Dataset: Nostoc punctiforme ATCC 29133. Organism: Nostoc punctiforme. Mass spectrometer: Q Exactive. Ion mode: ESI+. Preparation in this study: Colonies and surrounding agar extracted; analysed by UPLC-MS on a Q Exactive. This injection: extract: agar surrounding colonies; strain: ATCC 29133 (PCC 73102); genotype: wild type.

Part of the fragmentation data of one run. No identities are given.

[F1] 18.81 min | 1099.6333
(1099.6328,999)
(1097.6191,123)
(937.5779,15)
(846.4150,17)
(845.4166,32)
(843.3924,17)
(821.4096,37)
(820.3946,42)
(819.3931,100)
(773.5140,22)

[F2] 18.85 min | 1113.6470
(1113.6482,999)
(1111.6335,202)
(859.4230,31)
(857.4131,29)
(835.4255,52)
(834.4145,52)
(833.4098,102)
(775.5220,34)
(774.5181,109)
(773.5136,162)

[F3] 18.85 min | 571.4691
(571.4725,999)
(515.4431,165)
(261.2197,194)
(135.1165,207)
(121.1010,236)
(109.1011,243)
(101.0710,239)
(95.0856,327)
(81.0702,304)
(67.0547,177)

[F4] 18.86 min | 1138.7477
(787.4741,176)
(732.4151,226)
(731.4120,500)
(729.2862,163)
(676.3524,178)
(675.3496,500)
(619.2872,470)
(564.2287,296)
(563.2252,999)
(219.1734,201)

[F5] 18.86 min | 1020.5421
(937.5765,100)
(936.5688,586)
(935.5659,999)
(657.3413,55)

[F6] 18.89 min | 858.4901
(775.5183,43)
(774.5173,527)
(773.5137,999)
(519.2928,41)
(495.2909,100)
(493.2745,38)
(465.3552,45)
(311.2570,43)

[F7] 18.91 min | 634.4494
(291.2304,470)
(247.2045,225)
(177.1114,292)
(165.0904,178)
(133.0855,968)
(89.0599,999)
(87.0443,205)
(85.1014,205)
(85.0763,117)
(71.0860,288)

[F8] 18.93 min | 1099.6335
(1099.6334,999)
(1097.6172,103)
(937.5815,15)
(846.4116,15)
(845.4066,34)
(821.4099,31)
(820.3978,38)
(819.3944,103)
(775.5250,17)
(773.5132,25)

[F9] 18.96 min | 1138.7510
(787.4748,175)
(732.4146,217)
(731.4116,512)
(676.3529,186)
(675.3499,454)
(619.2874,464)
(564.2285,319)
(563.2252,999)
(259.1680,163)
(219.1734,200)

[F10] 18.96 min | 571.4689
(571.4725,999)
(515.4438,174)
(261.2201,163)
(135.1164,217)
(121.1011,228)
(109.1010,166)
(101.0709,214)
(95.0856,310)
(83.0858,175)
(81.0702,263)

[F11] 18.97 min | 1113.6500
(1113.6483,999)
(1111.6334,183)
(859.4219,32)
(857.4097,29)
(835.4226,44)
(834.4144,46)
(833.4095,114)
(775.5224,40)
(774.5163,117)
(773.5138,175)

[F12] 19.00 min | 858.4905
(775.5215,44)
(774.5167,515)
(773.5134,999)
(519.2900,47)
(495.2899,107)
(465.3546,40)
(311.2567,44)

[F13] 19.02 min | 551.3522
(551.3532,999)
(549.3420,9)
(467.2037,12)
(460.3618,10)
(459.3596,21)
(205.1579,17)
(171.1374,10)
(101.0709,16)
(89.0599,9)
(59.0610,29)

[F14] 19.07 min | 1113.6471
(1113.6482,999)
(1111.6338,188)
(859.4247,35)
(857.4068,23)
(835.4246,54)
(834.4116,48)
(833.4094,105)
(775.5226,40)
(774.5170,131)
(773.5132,198)

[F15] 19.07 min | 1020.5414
(937.5767,103)
(936.5693,588)
(935.5660,999)
(657.3431,60)

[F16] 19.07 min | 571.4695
(571.4717,999)
(515.4431,189)
(261.2201,210)
(149.1324,178)
(135.1165,220)
(121.1010,249)
(109.1013,219)
(101.0711,240)
(95.0856,306)
(81.0702,314)

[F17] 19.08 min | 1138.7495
(787.4728,160)
(732.4145,200)
(731.4113,492)
(676.3516,151)
(675.3494,481)
(619.2871,467)
(564.2285,290)
(563.2250,999)
(259.1680,185)
(219.1733,167)

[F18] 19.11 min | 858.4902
(775.5219,39)
(774.5170,517)
(773.5137,999)
(519.2899,47)
(496.2939,34)
(495.2909,113)
(465.3551,42)
(311.2568,50)

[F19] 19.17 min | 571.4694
(571.4719,999)
(515.4422,162)
(261.2194,216)
(135.1165,253)
(121.1007,264)
(109.1012,183)
(101.0710,161)
(95.0857,315)
(81.0701,314)
(67.0547,209)

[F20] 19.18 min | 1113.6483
(1113.6482,999)
(1111.6339,160)
(859.4263,30)
(857.4064,30)
(835.4228,51)
(834.4128,51)
(833.4098,98)
(775.5219,42)
(774.5174,148)
(773.5136,214)

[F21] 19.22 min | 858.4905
(775.5218,48)
(774.5170,539)
(773.5139,999)
(519.2897,47)
(495.2907,120)

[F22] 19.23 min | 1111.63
(1111.6339,999)
(857.4105,53)
(833.4103,157)
(774.5174,182)
(773.5140,639)
(574.4884,77)
(495.2913,57)
(337.2714,67)
(313.2722,75)
(311.2565,88)

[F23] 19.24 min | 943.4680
(775.5204,61)
(774.5172,500)
(773.5137,999)
(519.2912,34)
(495.2906,107)
(311.2568,53)

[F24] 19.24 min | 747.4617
(747.4620,999)
(496.2945,54)
(495.2900,247)
(494.2438,17)
(493.2378,58)
(311.2563,17)
(275.1585,8)
(101.0709,19)
(85.0762,9)
(59.0609,9)

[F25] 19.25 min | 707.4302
(707.4316,999)
(705.4078,28)
(496.2932,50)
(495.2910,212)
(454.2145,20)
(453.2080,62)
(311.2565,47)
(92.0464,11)
(73.0289,62)
(59.0611,8)

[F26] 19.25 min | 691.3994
(691.3992,999)
(520.2986,30)
(519.2910,111)
(414.1807,32)
(413.1762,200)
(311.2575,14)
(229.1425,9)
(101.0708,7)

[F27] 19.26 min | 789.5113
(789.5079,999)
(787.4899,22)
(535.2851,50)
(519.2910,32)
(512.2839,16)
(511.2841,67)
(496.2944,51)
(495.2910,188)
(311.2565,11)
(101.0710,25)

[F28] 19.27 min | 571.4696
(571.4706,999)
(261.2195,228)
(135.1164,230)
(121.1009,255)
(109.1011,177)
(101.0709,172)
(95.0857,254)
(83.0858,150)
(81.0702,207)
(67.0546,162)

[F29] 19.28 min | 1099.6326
(1099.6334,999)
(1097.6190,56)
(937.5887,20)
(846.4061,15)
(845.4114,35)
(820.3990,43)
(819.3954,103)
(775.5190,17)
(774.5205,16)
(773.5120,27)

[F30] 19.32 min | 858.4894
(775.5203,36)
(774.5170,528)
(773.5134,999)
(519.2899,44)
(496.2927,34)
(495.2904,134)
(311.2570,31)

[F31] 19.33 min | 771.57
(572.4734,135)
(519.2900,372)
(495.2903,999)
(336.2599,280)
(335.2562,282)
(312.2596,390)
(311.2562,486)
(262.2242,51)
(261.2206,103)
(81.0703,47)

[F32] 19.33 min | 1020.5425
(937.5779,146)
(936.5692,582)
(935.5659,999)
(657.3428,68)

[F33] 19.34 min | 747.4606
(747.4615,999)
(496.2933,60)
(495.2901,212)
(494.2400,8)
(493.2375,70)
(311.2553,32)
(275.1613,8)
(101.0709,10)
(92.0469,17)
(59.0610,8)

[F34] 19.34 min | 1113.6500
(1113.6488,999)
(1111.6344,159)
(859.4255,31)
(857.4097,37)
(835.4242,63)
(834.4135,54)
(833.4097,107)
(775.5197,46)
(774.5176,174)
(773.5139,262)

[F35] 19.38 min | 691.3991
(691.3992,999)
(520.2936,31)
(519.2903,115)
(414.1798,39)
(413.1766,190)
(229.1431,8)
(101.0711,8)
(92.0464,10)
(59.0611,18)

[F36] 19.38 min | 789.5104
(789.5080,999)
(787.4960,19)
(535.2852,47)
(519.2896,38)
(511.2853,62)
(496.2937,36)
(495.2902,176)
(317.2076,23)
(311.2565,24)
(89.0600,11)

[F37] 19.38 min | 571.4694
(571.4722,999)
(515.4415,164)
(261.2203,212)
(149.1320,150)
(135.1166,256)
(121.1011,263)
(109.1010,152)
(95.0859,283)
(83.0858,162)
(81.0702,263)

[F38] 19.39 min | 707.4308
(707.4316,999)
(496.2955,60)
(495.2907,187)
(454.2136,9)
(453.2076,62)
(311.2570,51)
(261.1303,8)
(235.1298,7)
(89.0600,8)
(73.0289,47)

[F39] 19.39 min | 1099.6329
(1099.6335,999)
(1097.6172,45)
(937.5754,18)
(846.4171,15)
(845.4116,39)
(821.4153,17)
(820.3989,37)
(819.3962,112)
(775.5250,19)
(773.5142,37)

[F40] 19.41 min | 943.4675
(775.5203,59)
(774.5167,554)
(773.5135,999)
(519.2900,38)
(496.2944,31)
(495.2902,120)
(311.2571,42)

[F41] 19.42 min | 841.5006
(775.5178,40)
(774.5170,537)
(773.5138,999)
(519.2902,52)
(496.2942,34)
(495.2907,153)
(311.2562,39)
(88.0760,34)

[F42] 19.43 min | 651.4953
(651.4992,425)
(398.2760,190)
(397.2728,852)
(347.2901,43)
(328.1980,173)
(327.1946,999)
(277.2121,56)
(229.1421,75)
(109.1011,53)
(59.0610,42)

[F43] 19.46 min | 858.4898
(775.5201,50)
(774.5166,534)
(773.5132,999)
(519.2912,46)
(495.2902,123)

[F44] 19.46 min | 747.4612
(747.4620,999)
(496.2933,74)
(495.2904,272)
(494.2407,17)
(493.2341,67)
(311.2574,27)
(304.1353,26)
(275.1614,9)
(101.0710,14)
(92.0476,15)

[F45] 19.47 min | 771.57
(572.4708,108)
(519.2933,339)
(495.2900,999)
(336.2588,269)
(335.2556,259)
(312.2596,351)
(311.2562,436)
(261.2206,95)
(121.1008,47)
(81.0700,47)

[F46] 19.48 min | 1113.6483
(1113.6483,999)
(1111.6345,147)
(859.4194,35)
(857.4104,32)
(835.4235,64)
(834.4141,48)
(833.4097,84)
(775.5229,47)
(774.5161,160)
(773.5139,275)

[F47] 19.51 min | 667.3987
(667.3995,999)
(665.3633,8)
(496.2935,47)
(495.2905,185)
(414.1815,8)
(413.1742,55)
(312.2601,8)
(311.2902,8)
(311.2567,29)
(115.0863,29)

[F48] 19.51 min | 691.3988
(691.3989,999)
(543.2886,7)
(520.2932,38)
(519.2902,106)
(414.1805,43)
(413.1762,194)
(335.2579,8)
(311.2559,7)
(229.1421,12)
(92.0461,13)

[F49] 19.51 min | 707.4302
(707.4311,999)
(705.5143,17)
(496.2936,50)
(495.2904,222)
(453.2065,75)
(413.1788,8)
(311.2574,42)
(261.1302,16)
(133.0857,8)
(73.0288,36)

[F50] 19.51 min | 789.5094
(789.5079,999)
(787.4937,21)
(536.2872,11)
(535.2869,36)
(519.2916,34)
(512.2880,20)
(511.2864,42)
(496.2919,41)
(495.2905,168)
(89.0599,11)

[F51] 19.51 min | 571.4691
(571.4722,999)
(261.2204,223)
(149.1318,175)
(135.1163,228)
(121.1009,239)
(109.1009,141)
(95.0856,278)
(93.0701,140)
(81.0702,257)
(67.0547,138)

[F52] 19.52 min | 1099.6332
(1099.6337,999)
(1097.6161,39)
(937.5889,14)
(845.4091,43)
(821.4098,14)
(820.3971,38)
(819.3949,108)
(775.5242,13)
(774.5142,17)
(773.5150,40)

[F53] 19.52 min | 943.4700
(775.5184,61)
(774.5170,530)
(773.5139,999)
(519.2917,42)
(496.2932,32)
(495.2908,122)
(311.2570,32)

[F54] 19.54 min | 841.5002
(775.5214,40)
(774.5165,525)
(773.5136,999)
(519.2910,54)
(496.2923,35)
(495.2909,145)

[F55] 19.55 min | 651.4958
(651.4987,436)
(649.4438,54)
(398.2757,207)
(397.2727,844)
(347.2896,37)
(328.1982,192)
(327.1947,999)
(277.2124,50)
(229.1424,66)
(59.0610,35)

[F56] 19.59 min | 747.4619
(747.4624,999)
(496.2943,62)
(495.2912,240)
(493.2350,64)
(489.3566,15)
(469.1207,19)
(435.1373,15)
(403.1128,9)
(311.2576,30)
(304.1352,25)

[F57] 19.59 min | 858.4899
(775.5186,41)
(774.5167,554)
(773.5134,999)
(519.2911,57)
(496.2926,34)
(495.2902,123)

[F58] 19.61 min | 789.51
(789.5079,999)
(787.5001,12)
(535.2865,37)
(519.2906,27)
(512.2885,13)
(511.2829,48)
(496.2937,46)
(495.2895,174)
(317.2072,10)
(311.2580,25)

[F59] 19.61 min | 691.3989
(691.3983,999)
(520.2949,37)
(519.2895,108)
(495.2925,6)
(414.1798,37)
(413.1760,172)
(311.2552,6)
(229.1424,7)
(195.0975,7)
(59.0608,13)

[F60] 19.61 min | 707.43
(707.4310,999)
(705.5110,13)
(496.2941,58)
(495.2908,234)
(454.2112,15)
(453.2072,75)
(311.2566,33)
(261.1293,16)
(92.0471,7)
(73.0288,42)

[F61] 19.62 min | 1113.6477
(1113.6484,999)
(1111.6338,129)
(857.4077,33)
(835.4230,70)
(834.4135,45)
(833.4100,86)
(775.5211,49)
(774.5171,163)
(773.5135,275)
(495.2897,35)

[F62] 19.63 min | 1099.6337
(1099.6335,999)
(1097.6152,36)
(937.5908,16)
(846.4138,17)
(845.4066,37)
(820.3965,42)
(819.3935,105)
(775.5219,15)
(774.5244,15)
(773.5099,22)

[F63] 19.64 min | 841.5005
(775.5215,43)
(774.5171,526)
(773.5138,999)
(519.2904,58)
(496.2930,36)
(495.2899,155)

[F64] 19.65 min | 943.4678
(775.5204,69)
(774.5167,560)
(773.5137,999)
(519.2910,42)
(495.2907,110)

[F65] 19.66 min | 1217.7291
(774.5169,101)
(773.5143,227)
(468.2064,187)
(467.2032,999)
(355.0787,68)

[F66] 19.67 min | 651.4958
(651.4988,439)
(649.4449,65)
(398.2769,189)
(397.2730,790)
(347.2882,45)
(328.1979,165)
(327.1948,999)
(277.2121,54)
(229.1420,45)
(109.1016,33)

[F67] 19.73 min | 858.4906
(775.5182,51)
(774.5167,543)
(773.5137,999)
(519.2900,49)
(496.2939,40)
(495.2914,139)

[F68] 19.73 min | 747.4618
(747.4637,999)
(496.2948,79)
(495.2908,242)
(494.2425,19)
(493.2309,65)
(469.1180,19)
(467.2593,13)
(311.2559,31)
(304.1365,31)
(275.1600,15)

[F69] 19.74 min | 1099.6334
(1099.6343,999)
(1097.6177,28)
(937.5831,17)
(846.4100,17)
(845.4094,42)
(821.4058,13)
(820.3981,43)
(819.3944,112)
(775.5233,13)
(773.5140,20)

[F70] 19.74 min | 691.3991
(691.3989,999)
(520.2936,36)
(519.2904,123)
(414.1784,35)
(413.1762,207)
(229.1423,12)

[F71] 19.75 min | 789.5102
(789.5078,999)
(787.4857,34)
(536.2916,17)
(535.2837,45)
(519.2903,38)
(511.2845,60)
(496.2926,41)
(495.2907,167)
(467.2039,11)
(311.2567,10)

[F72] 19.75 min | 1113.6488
(1113.6487,999)
(1111.6335,127)
(857.4080,37)
(836.4281,25)
(835.4238,75)
(834.4112,40)
(833.4090,84)
(775.5236,48)
(774.5172,153)
(773.5140,260)

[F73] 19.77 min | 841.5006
(775.5189,35)
(774.5166,491)
(773.5134,999)
(519.2901,51)
(496.2944,37)
(495.2902,144)

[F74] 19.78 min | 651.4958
(651.4982,440)
(649.4490,39)
(398.2765,195)
(397.2727,806)
(347.2910,39)
(328.1982,171)
(327.1948,999)
(277.2126,54)
(229.1425,40)
(109.1013,31)

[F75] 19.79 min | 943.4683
(775.5198,67)
(774.5170,534)
(773.5137,999)
(519.2911,41)
(495.2907,106)

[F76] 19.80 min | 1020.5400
(937.5795,299)
(936.5690,585)
(935.5659,999)
(681.3408,31)
(657.3423,70)

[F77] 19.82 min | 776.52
(776.5228,141)
(774.5170,999)
(521.2966,32)
(520.2942,110)
(519.2917,51)
(497.2971,77)
(496.2940,226)
(495.2910,143)
(311.2568,31)

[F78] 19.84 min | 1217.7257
(963.5951,35)
(774.5168,96)
(773.5137,228)
(468.2062,180)
(467.2030,999)
(355.0781,67)

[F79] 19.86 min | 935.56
(935.5673,999)
(682.3483,26)
(681.3427,69)
(659.3588,25)
(658.3489,47)
(657.3438,163)
(655.3322,25)
(335.2572,27)
(314.2761,27)
(313.2730,37)

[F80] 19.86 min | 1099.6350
(1099.6351,999)
(1097.6217,27)
(937.5735,16)
(846.4093,15)
(845.4101,32)
(821.4086,9)
(820.3968,43)
(819.3944,110)
(775.5259,14)
(773.5131,8)

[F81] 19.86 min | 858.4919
(775.5184,40)
(774.5181,511)
(773.5151,999)
(519.2922,52)
(496.2957,34)
(495.2910,120)

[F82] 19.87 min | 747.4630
(747.4695,999)
(496.2960,62)
(495.2912,281)
(493.2397,51)
(311.2570,25)
(304.1357,51)
(92.0392,11)
(85.0764,19)

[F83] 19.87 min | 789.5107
(789.5089,999)
(787.4796,41)
(535.2852,45)
(519.2911,47)
(511.2829,60)
(496.2956,41)
(495.2906,160)
(467.2056,27)
(311.2573,14)
(92.0392,15)

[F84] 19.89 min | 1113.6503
(1113.6488,999)
(1111.6335,109)
(857.4124,30)
(836.4302,25)
(835.4256,73)
(834.4132,31)
(833.4103,77)
(775.5229,36)
(774.5168,100)
(773.5139,173)

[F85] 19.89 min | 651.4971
(651.4979,448)
(398.2762,199)
(397.2729,775)
(347.2902,49)
(328.1980,177)
(327.1948,999)
(277.2117,50)

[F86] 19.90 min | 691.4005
(691.3990,999)
(577.5140,8)
(520.2952,35)
(519.2910,99)
(467.2007,38)
(414.1788,28)
(413.1762,197)
(124.0873,7)
(109.1013,8)
(89.0600,8)

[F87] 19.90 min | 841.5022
(775.5221,40)
(774.5170,522)
(773.5139,999)
(519.2903,52)
(496.2962,37)
(495.2907,149)
(467.2033,39)
(73.0289,39)

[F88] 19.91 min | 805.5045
(805.4970,999)
(803.4836,43)
(617.5440,29)
(535.2822,29)
(511.2857,104)
(495.2900,83)
(467.2020,213)
(333.2004,46)
(311.2565,46)
(198.9738,41)

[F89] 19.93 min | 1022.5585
(939.5858,55)
(938.5841,547)
(937.5803,999)
(936.5698,368)
(935.5662,302)
(659.3585,43)
(657.3420,52)

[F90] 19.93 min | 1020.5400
(937.5807,348)
(936.5692,578)
(935.5659,999)
(681.3394,34)
(657.3428,72)

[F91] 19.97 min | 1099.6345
(1099.6338,999)
(1097.6155,23)
(938.5911,9)
(937.5848,17)
(846.4095,14)
(845.4113,37)
(821.4150,11)
(820.3982,37)
(819.3940,116)
(775.5250,13)

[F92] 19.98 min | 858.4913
(775.5186,38)
(774.5174,522)
(773.5139,999)
(519.2906,48)
(495.2905,121)
(467.2048,39)
(311.2571,33)

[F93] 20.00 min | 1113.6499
(1113.6489,999)
(1111.6354,108)
(857.4101,29)
(836.4224,29)
(835.4236,73)
(834.4103,36)
(833.4108,68)
(774.5153,48)
(773.5142,88)
(467.2027,30)

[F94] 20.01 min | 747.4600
(679.4123,90)
(496.2947,268)
(495.2907,999)
(494.2757,105)
(493.2827,402)
(311.2571,96)
(305.1560,81)
(304.1350,348)
(303.1411,71)
(85.0763,73)

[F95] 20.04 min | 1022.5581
(939.5863,52)
(938.5843,535)
(937.5805,999)
(936.5696,273)
(935.5663,248)
(659.3583,43)
(657.3422,50)

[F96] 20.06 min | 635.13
(635.1267,999)
(633.4193,44)
(468.2062,47)
(467.2027,641)
(355.0777,55)
(243.9414,36)
(226.9508,82)
(158.9635,37)
(107.9668,43)
(89.0597,37)

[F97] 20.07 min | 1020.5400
(937.5806,468)
(936.5696,585)
(935.5663,999)
(657.3446,71)
(467.2048,44)

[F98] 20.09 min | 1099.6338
(1099.6337,999)
(1097.6216,20)
(938.5805,11)
(937.5830,16)
(846.4107,18)
(845.4107,45)
(821.4064,9)
(820.3981,39)
(819.3938,116)
(775.5178,15)

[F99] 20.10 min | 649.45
(649.4464,999)
(647.4464,12)
(647.3351,11)
(467.2028,22)
(397.2730,133)
(347.2903,8)
(327.1949,145)
(107.9665,9)
(59.0497,5)

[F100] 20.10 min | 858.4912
(856.4742,35)
(774.5170,522)
(773.5139,999)
(519.2932,48)
(496.2923,47)
(495.2908,124)
(467.2025,128)
(465.3575,76)
(311.2569,53)
(229.1424,40)

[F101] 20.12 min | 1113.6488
(1113.6488,999)
(1111.6326,95)
(857.4081,33)
(836.4303,30)
(835.4251,74)
(834.4142,34)
(833.4095,74)
(774.5189,23)
(773.5125,39)
(467.2026,51)

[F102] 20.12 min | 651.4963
(651.5014,471)
(649.4464,553)
(467.2029,37)
(398.2759,222)
(397.2728,899)
(347.2920,57)
(328.1985,168)
(327.1947,999)
(277.2127,74)

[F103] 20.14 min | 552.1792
(550.6265,332)
(469.2043,47)
(468.2063,311)
(467.2032,999)
(356.0709,53)
(355.0728,239)
(299.0605,55)
(239.0940,33)
(223.0626,47)
(91.0577,32)

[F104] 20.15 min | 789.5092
(789.5073,999)
(787.4875,138)
(511.2841,52)
(509.2705,50)
(496.2928,36)
(495.2914,167)
(468.2061,108)
(467.2030,362)
(311.2574,40)
(195.0024,45)

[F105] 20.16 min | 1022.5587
(939.5868,60)
(938.5848,566)
(937.5812,999)
(936.5702,187)
(935.5663,187)
(659.3553,36)
(657.3434,49)
(467.2027,32)

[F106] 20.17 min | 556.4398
(177.1114,229)
(133.0855,739)
(130.0859,55)
(117.0909,69)
(97.1012,57)
(89.0599,999)
(85.1014,184)
(73.0652,68)
(71.0860,235)
(57.0705,168)

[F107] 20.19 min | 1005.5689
(939.5914,65)
(938.5849,629)
(937.5811,999)
(936.5701,194)
(935.5654,177)
(659.3594,42)
(657.3431,60)
(467.2027,66)

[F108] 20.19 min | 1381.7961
(939.5911,44)
(938.5849,469)
(937.5813,999)
(936.5703,199)
(935.5665,253)
(659.3578,33)
(657.3426,52)
(468.2058,70)
(467.2032,323)

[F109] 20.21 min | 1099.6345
(1099.6343,999)
(1097.6115,16)
(938.5839,10)
(937.5839,18)
(846.4092,18)
(845.4064,39)
(820.3988,45)
(819.3941,123)
(775.5311,11)
(467.2027,12)

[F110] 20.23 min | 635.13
(635.1266,999)
(633.4227,39)
(468.2071,70)
(467.2029,666)
(355.0773,73)
(312.1958,25)
(311.2571,26)
(226.9507,90)
(133.0856,24)
(107.9671,37)

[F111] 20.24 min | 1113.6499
(1113.6487,999)
(1111.6362,81)
(859.4306,19)
(857.4085,33)
(836.4288,27)
(835.4249,76)
(834.4120,28)
(833.4092,63)
(773.5130,22)
(467.2024,46)

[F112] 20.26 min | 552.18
(550.6265,313)
(469.2036,58)
(468.2062,289)
(467.2030,999)
(355.0769,148)
(311.0882,35)

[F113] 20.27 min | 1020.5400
(1018.7073,38)
(1018.5176,37)
(937.5812,827)
(936.5696,579)
(935.5663,999)
(681.3434,32)
(657.3414,103)
(467.2034,100)
(465.3560,34)
(311.2573,35)

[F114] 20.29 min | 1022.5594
(939.5869,64)
(938.5844,573)
(937.5809,999)
(936.5699,145)
(935.5659,127)
(657.3428,51)
(467.2021,40)

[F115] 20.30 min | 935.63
(683.3560,194)
(681.3445,383)
(659.3527,196)
(658.3463,207)
(657.3430,999)
(574.4888,251)
(415.1751,206)
(313.2716,180)
(312.2588,212)
(311.2573,265)

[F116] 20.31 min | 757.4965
(564.5040,42)
(563.5020,100)
(468.2071,60)
(467.2030,185)
(445.1201,52)
(196.0059,34)
(195.0022,999)

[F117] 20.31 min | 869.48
(869.4808,999)
(867.4730,58)
(658.3448,46)
(657.3419,144)
(615.2575,60)
(593.2737,238)
(592.2645,125)
(533.2522,156)
(468.2076,45)
(467.2016,225)

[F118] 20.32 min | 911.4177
(909.5051,50)
(773.5114,37)
(657.3414,38)
(469.2055,31)
(468.2060,226)
(467.2031,999)
(355.0777,76)
(124.0866,30)
